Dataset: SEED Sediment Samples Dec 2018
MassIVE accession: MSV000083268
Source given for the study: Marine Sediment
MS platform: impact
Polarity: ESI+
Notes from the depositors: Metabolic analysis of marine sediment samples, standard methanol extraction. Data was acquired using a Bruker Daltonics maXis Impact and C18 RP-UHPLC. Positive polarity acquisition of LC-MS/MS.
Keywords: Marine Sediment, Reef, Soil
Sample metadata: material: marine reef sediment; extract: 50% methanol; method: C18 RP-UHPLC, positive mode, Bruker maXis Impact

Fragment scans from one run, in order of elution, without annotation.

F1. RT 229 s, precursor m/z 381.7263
#m/z	Abundance
89.0599	892
102.0683	338
133.0849	1000
144.0745	504
145.0196	392
174.0734	441
196.0848	383
207.0546	482
233.0686	513
249.1166	365
359.1838	653
359.6831	356

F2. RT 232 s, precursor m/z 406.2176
#m/z	Abundance
89.0591	72
133.0849	69
145.0168	13
163.0294	15
174.0750	13
177.1126	41
189.0428	19
205.0889	20
207.0558	21
233.0714	39
251.0778	26
277.0935	21
381.1964	12
381.6943	17
403.2053	45
403.7094	77
404.2065	21
406.2172	1000

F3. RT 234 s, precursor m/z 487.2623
#m/z	Abundance
89.0604	44
150.0753	28
277.1044	33
305.1577	40
349.1884	49
393.2101	36
422.1816	30
428.2328	39
428.7319	38
436.2086	51
437.2330	56
449.2407	36
462.2456	35
481.2559	40
484.2536	184
484.7533	140
485.2560	54
487.2617	1000

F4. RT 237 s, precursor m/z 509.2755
#m/z	Abundance
89.0588	55
133.0874	23
233.0716	23
349.1814	22
393.2043	22
405.2101	40
437.2340	55
438.2380	26
447.2319	49
450.2469	39
458.2249	35
481.2639	25
484.2581	25
493.2608	24
506.2650	190
506.7705	146
507.2712	24
509.2744	1000

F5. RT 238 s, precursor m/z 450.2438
#m/z	Abundance
89.0596	45
133.0847	63
144.0777	22
145.0158	12
177.1119	42
178.1128	10
218.1012	18
221.1370	13
233.0691	15
240.1104	12
277.0953	26
337.1667	15
425.2206	12
425.7154	13
447.2353	98
447.7342	52
448.2424	19
450.2423	1000

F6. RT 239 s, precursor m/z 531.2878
#m/z	Abundance
89.0591	20
133.0844	25
305.1544	12
349.1786	18
393.2122	20
405.2103	9
437.2366	21
438.2454	8
449.2324	12
481.2613	22
493.2637	13
506.2693	17
525.2843	18
528.2809	115
528.7790	89
529.2786	29
529.7877	14
531.2881	1000

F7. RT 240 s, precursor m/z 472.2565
#m/z	Abundance
89.0590	49
133.0852	41
144.0772	19
166.0907	10
177.1116	31
188.1018	6
196.0839	8
218.0988	10
221.1371	10
233.0701	11
240.1109	13
277.0959	7
447.2344	12
447.7356	6
469.2481	81
469.7507	50
470.2520	19
472.2566	1000

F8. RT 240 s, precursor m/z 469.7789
#m/z	Abundance
89.0602	777
133.0856	1000
144.0772	415
166.0886	116
177.1114	686
189.0406	168
196.0853	225
218.0996	184
221.1388	165
233.0682	180
240.1115	271
251.0773	121
259.0863	99
277.0963	147
306.1494	111
321.1253	99
447.2348	187
447.7369	164

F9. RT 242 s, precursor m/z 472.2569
#m/z	Abundance
89.0599	70
133.0843	46
144.0753	17
177.1110	23
189.0438	12
196.0851	11
207.0548	11
218.0978	14
221.1369	18
240.1127	17
249.1145	13
277.0903	14
321.1189	14
447.2407	12
469.2509	109
469.7492	67
470.2513	18
472.2570	1000

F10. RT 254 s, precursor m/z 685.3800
#m/z	Abundance
89.0592	22
133.0852	38
144.0750	8
177.1122	12
393.2080	10
437.2319	12
481.2625	16
525.2869	19
569.3155	21
581.3121	8
613.3408	18
625.3405	10
657.3587	10
669.3679	8
682.3734	72
682.8717	35
683.3737	22
685.3793	1000

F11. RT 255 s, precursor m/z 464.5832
#m/z	Abundance
89.0595	597
133.0853	611
145.0173	324
163.0260	228
177.1134	204
189.0450	274
207.0540	434
233.0706	785
246.8747	224
251.0823	185
277.0941	466
307.1006	206
361.1891	197
393.2061	260
405.2147	389
437.2402	312
449.2310	229
462.9082	1000

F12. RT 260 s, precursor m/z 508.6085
#m/z	Abundance
89.0591	133
133.0853	95
144.0756	41
145.0171	39
177.1103	42
233.0707	66
251.0805	50
277.0962	62
321.1214	38
393.2065	65
405.2057	50
437.2417	37
449.2334	38
481.2602	84
493.2666	42
506.6024	432
506.9370	271
508.6086	1000

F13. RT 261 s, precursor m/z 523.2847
#m/z	Abundance
89.0588	89
133.0852	130
144.0753	47
177.1103	83
189.0452	27
207.0515	36
221.1370	33
233.0695	31
251.0789	37
277.0949	47
393.2110	34
437.2393	45
449.2369	47
481.2642	46
493.2693	46
521.2780	375
521.6144	349
523.2839	1000

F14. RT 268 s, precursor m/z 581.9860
#m/z	Abundance
89.0607	112
133.0852	453
144.0757	128
145.0856	106
166.0883	64
177.1106	127
261.1291	52
391.1927	55
437.2382	51
449.2393	54
481.2605	126
525.2927	73
558.0126	103
565.6378	51
569.3162	54
579.9831	127
580.3185	102
581.9848	1000

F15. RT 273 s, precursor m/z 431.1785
#m/z	Abundance
124.9372	148
185.1139	44
287.0635	125
288.0683	15
429.1555	8
431.1781	1000

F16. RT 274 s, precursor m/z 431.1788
#m/z	Abundance
124.9369	154
140.0007	14
185.1137	54
287.0634	150
431.1778	1000

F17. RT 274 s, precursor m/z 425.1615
#m/z	Abundance
162.9471	75
281.0483	105
283.0585	65
299.0600	287
369.1044	53
423.2100	79
425.1617	1000

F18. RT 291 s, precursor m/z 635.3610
#m/z	Abundance
199.1355	73
215.1259	37
632.3628	33
633.4042	105
635.3607	1000

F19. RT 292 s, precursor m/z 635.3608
#m/z	Abundance
199.1325	183
215.1301	32
632.3649	44
633.4007	63
635.3614	1000

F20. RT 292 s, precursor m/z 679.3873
#m/z	Abundance
199.1328	37
268.8969	31
676.4043	30
679.3851	1000

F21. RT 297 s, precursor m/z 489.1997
#m/z	Abundance
489.1979	1000

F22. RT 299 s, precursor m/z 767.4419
#m/z	Abundance
199.1319	111
225.1493	28
767.4413	1000

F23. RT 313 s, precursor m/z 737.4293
#m/z	Abundance
213.1477	165
214.1517	43
737.4275	1000

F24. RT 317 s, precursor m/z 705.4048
#m/z	Abundance
225.1499	65
351.2021	81
445.2185	48
622.0392	44
644.0099	103
703.4120	76
703.8910	59
705.4009	1000

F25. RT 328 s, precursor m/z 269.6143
#m/z	Abundance
86.0602	37
100.0750	156
183.0905	46
226.0954	38
240.0991	42
254.2472	1000
255.2512	97
258.1032	33

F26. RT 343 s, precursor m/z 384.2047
#m/z	Abundance
81.0720	50
95.0848	192
137.1311	210
148.0385	208
149.0233	1000
150.0272	116
165.0644	70
166.0485	409
167.0531	65
216.1022	30
255.1384	47
283.1774	36
284.1641	216
285.1669	46
314.0700	31

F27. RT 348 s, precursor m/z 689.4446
#m/z	Abundance
323.2554	177
686.4338	40
687.4244	73
689.4447	1000

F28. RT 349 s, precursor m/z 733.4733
#m/z	Abundance
323.2569	192
324.2591	42
730.4493	46
731.4573	109
733.4719	1000

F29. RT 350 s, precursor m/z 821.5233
#m/z	Abundance
89.0588	19
133.0856	26
177.1101	14
323.2606	90
324.2602	40
818.4957	41
819.5090	54
821.5219	1000

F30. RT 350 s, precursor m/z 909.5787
#m/z	Abundance
323.2584	118
324.2611	35
905.5532	32
906.5577	28
907.5461	43
909.5760	1000

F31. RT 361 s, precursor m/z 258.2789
#m/z	Abundance
95.0849	350
105.0333	1000
106.0363	234
137.1348	183

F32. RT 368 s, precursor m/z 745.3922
#m/z	Abundance
199.1371	36
745.3947	1000

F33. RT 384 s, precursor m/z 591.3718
#m/z	Abundance
357.1504	82
575.3468	52
591.3715	1000

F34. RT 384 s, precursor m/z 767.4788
#m/z	Abundance
89.0592	98
133.0847	169
221.1374	62
307.2617	295
308.2681	54
357.1408	61
641.3336	54
653.2813	53
701.3857	56
744.4357	94
745.1021	68
765.4150	86
767.4778	1000

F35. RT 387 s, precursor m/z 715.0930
#m/z	Abundance
89.0612	68
133.0846	101
307.2626	378
308.2638	71
525.2821	124
712.4201	70
712.7417	161
713.0812	154
713.4100	145
715.0873	1000

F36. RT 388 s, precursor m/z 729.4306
#m/z	Abundance
80.9469	63
95.0832	62
133.0864	149
177.1094	81
245.2249	63
307.2616	455
393.2076	57
481.2616	54
685.7410	67
686.0731	75
686.4094	106
727.4128	60
727.7604	89
729.4283	1000

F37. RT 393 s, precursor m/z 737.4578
#m/z	Abundance
89.0580	36
133.0852	76
177.1106	56
195.1255	29
307.2612	174
309.2689	29
567.9496	27
631.3259	27
734.4418	126
734.7623	32
734.9324	41
735.1125	58
735.4393	36
737.4475	1000

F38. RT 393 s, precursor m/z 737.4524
#m/z	Abundance
89.0605	45
133.0848	78
177.1095	19
245.2280	15
277.1025	16
307.2620	194
308.2633	65
333.2781	17
734.1035	58
734.4398	91
734.7545	26
734.9403	26
735.4454	14
735.9402	24
737.4478	1000

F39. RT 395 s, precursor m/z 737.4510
#m/z	Abundance
89.0590	41
133.0851	100
134.0888	10
175.0972	9
177.1117	52
221.1392	14
245.2266	14
307.2632	253
308.2654	49
309.2653	11
671.4059	12
734.1053	12
734.4380	65
734.7717	22
734.9401	48
735.4390	29
735.9431	10
737.4468	1000

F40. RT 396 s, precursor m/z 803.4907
#m/z	Abundance
81.0695	8
87.0436	8
89.0602	35
95.0847	11
133.0853	98
177.1116	31
245.2239	10
307.2634	258
308.2674	48
309.2721	10
737.4438	20
737.9510	12
800.4813	62
800.9813	48
801.4868	32
803.4863	1000

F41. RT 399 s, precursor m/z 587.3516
#m/z	Abundance
89.0582	115
109.1040	50
133.0884	109
245.2253	56
284.1988	69
307.2638	278
308.2638	97
318.2395	68
365.1821	51
469.8988	60
475.9962	60
481.2590	103
525.2823	76
558.0153	205
584.3751	64
585.3459	153
585.6758	91
587.3478	1000

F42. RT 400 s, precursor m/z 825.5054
#m/z	Abundance
133.0872	96
307.2668	260
308.2765	54
318.2416	42
822.4853	74
822.9825	47
823.4923	166
823.9924	40
825.5020	1000

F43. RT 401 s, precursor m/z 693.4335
#m/z	Abundance
213.1805	29
307.2647	70
308.2679	24
691.4100	41
693.4371	1000

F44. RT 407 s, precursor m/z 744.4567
#m/z	Abundance
95.0862	39
133.0864	67
307.2628	110
308.2680	66
656.8950	35
656.9225	47
678.4110	149
678.9126	74
744.4557	1000

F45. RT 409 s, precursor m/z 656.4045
#m/z	Abundance
89.0600	18
133.0851	44
195.1192	16
307.2629	223
308.2707	34
309.2756	14
436.2146	29
546.3383	13
568.8540	19
576.8354	20
590.3599	45
590.8716	53
591.3744	18
653.3874	38
653.8951	43
654.4039	19
654.8822	13
656.4030	1000

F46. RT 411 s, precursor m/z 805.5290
#m/z	Abundance
307.2638	6
308.2636	7
805.5282	1000

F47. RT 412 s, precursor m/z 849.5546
#m/z	Abundance
307.2639	19
308.2676	8
309.2717	7
846.5142	5
847.5372	7
849.5547	1000

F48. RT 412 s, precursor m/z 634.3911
#m/z	Abundance
95.0857	23
109.1020	13
133.0851	21
221.1420	17
245.2292	15
263.2386	12
307.2617	144
308.2658	19
421.2415	13
568.3491	30
568.8498	27
630.4236	40
631.4294	198
631.8801	17
632.4281	31
634.3891	1000

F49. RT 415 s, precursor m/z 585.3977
#m/z	Abundance
89.0586	7
133.0863	14
227.2006	123
228.2037	19
471.2930	12
558.0178	21
583.3575	8
585.3969	1000

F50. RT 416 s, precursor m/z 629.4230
#m/z	Abundance
89.0589	14
133.0851	20
177.1111	8
227.2007	204
228.2036	28
626.3666	11
626.8708	12
627.3752	8
629.4219	1000

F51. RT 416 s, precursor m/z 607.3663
#m/z	Abundance
89.0593	23
133.0850	22
177.1116	15
227.2002	271
228.2059	44
307.2613	73
308.2664	18
541.8290	9
604.3624	9
604.8672	16
607.3660	1000

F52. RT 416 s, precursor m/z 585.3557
#m/z	Abundance
89.0584	13
133.0855	26
227.2001	259
228.2047	41
558.0126	11
582.3453	21
582.8418	16
585.3537	1000

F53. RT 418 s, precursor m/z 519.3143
#m/z	Abundance
89.0593	17
133.0861	15
227.2003	332
228.2037	55
516.3056	20
516.8066	13
519.3139	1000

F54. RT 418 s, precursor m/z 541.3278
#m/z	Abundance
89.0588	12
133.0856	22
227.2002	281
228.2033	37
233.0676	12
277.0948	10
461.2593	9
475.2859	36
475.7914	23
538.3192	23
541.3267	1000

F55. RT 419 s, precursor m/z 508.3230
#m/z	Abundance
89.0598	35
133.0848	48
227.2006	1000
228.2047	156
233.0700	40
277.0937	30
475.2863	81
475.7898	48
483.2692	39
483.7713	30

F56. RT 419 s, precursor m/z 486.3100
#m/z	Abundance
89.0599	32
133.0857	45
227.2001	1000
228.2036	169
333.1887	41

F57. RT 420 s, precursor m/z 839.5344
#m/z	Abundance
227.2005	13
228.2037	8
839.5345	1000

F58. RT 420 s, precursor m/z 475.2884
#m/z	Abundance
89.0591	36
133.0867	47
174.0709	41
196.0869	43
218.0996	50
227.2006	885
228.2045	152
233.0703	31
240.1107	30
277.0954	30
472.2797	81
472.7812	85
475.2878	1000

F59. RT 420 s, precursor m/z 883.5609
#m/z	Abundance
227.2004	26
228.2044	14
751.4777	8
883.5602	1000

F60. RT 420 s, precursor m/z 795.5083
#m/z	Abundance
227.2003	10
228.2039	7
795.5084	1000

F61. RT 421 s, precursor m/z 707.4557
#m/z	Abundance
227.2003	6
707.4562	1000

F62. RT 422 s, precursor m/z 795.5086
#m/z	Abundance
227.2006	13
228.2026	7
497.2293	6
663.4303	5
795.5079	1000

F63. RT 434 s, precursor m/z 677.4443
#m/z	Abundance
136.0619	15
307.2628	39
349.2351	118
350.2367	33
354.0788	24
677.4438	1000

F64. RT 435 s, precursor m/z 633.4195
#m/z	Abundance
631.1351	11
633.4183	1000

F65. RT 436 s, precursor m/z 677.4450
#m/z	Abundance
307.2659	109
675.4030	69
677.4443	1000

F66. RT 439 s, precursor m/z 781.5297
#m/z	Abundance
133.0858	8
303.2323	13
304.2384	9
307.2614	11
781.5284	1000

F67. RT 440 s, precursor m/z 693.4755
#m/z	Abundance
693.4766	1000

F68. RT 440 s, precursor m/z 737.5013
#m/z	Abundance
133.0894	20
303.2323	22
307.2560	12
737.5012	1000

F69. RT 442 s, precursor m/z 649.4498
#m/z	Abundance
227.2013	15
276.2307	14
303.2289	18
393.2978	26
394.3033	22
649.4502	1000

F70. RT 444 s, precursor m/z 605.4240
#m/z	Abundance
603.8530	51
605.4211	1000

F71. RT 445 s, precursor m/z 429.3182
#m/z	Abundance
311.2939	119
312.2952	25
429.3184	1000

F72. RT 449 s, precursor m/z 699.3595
#m/z	Abundance
207.0596	17
240.1180	16
307.2630	21
437.2347	16
655.0522	17
697.4140	25
699.3612	1000

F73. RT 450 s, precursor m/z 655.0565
#m/z	Abundance
227.2007	73
307.2667	94
363.1801	85
611.0237	59
653.3805	73
655.0543	1000

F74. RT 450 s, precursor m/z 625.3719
#m/z	Abundance
477.9899	41
540.0058	117
558.0182	35
622.0290	1000
623.0313	247
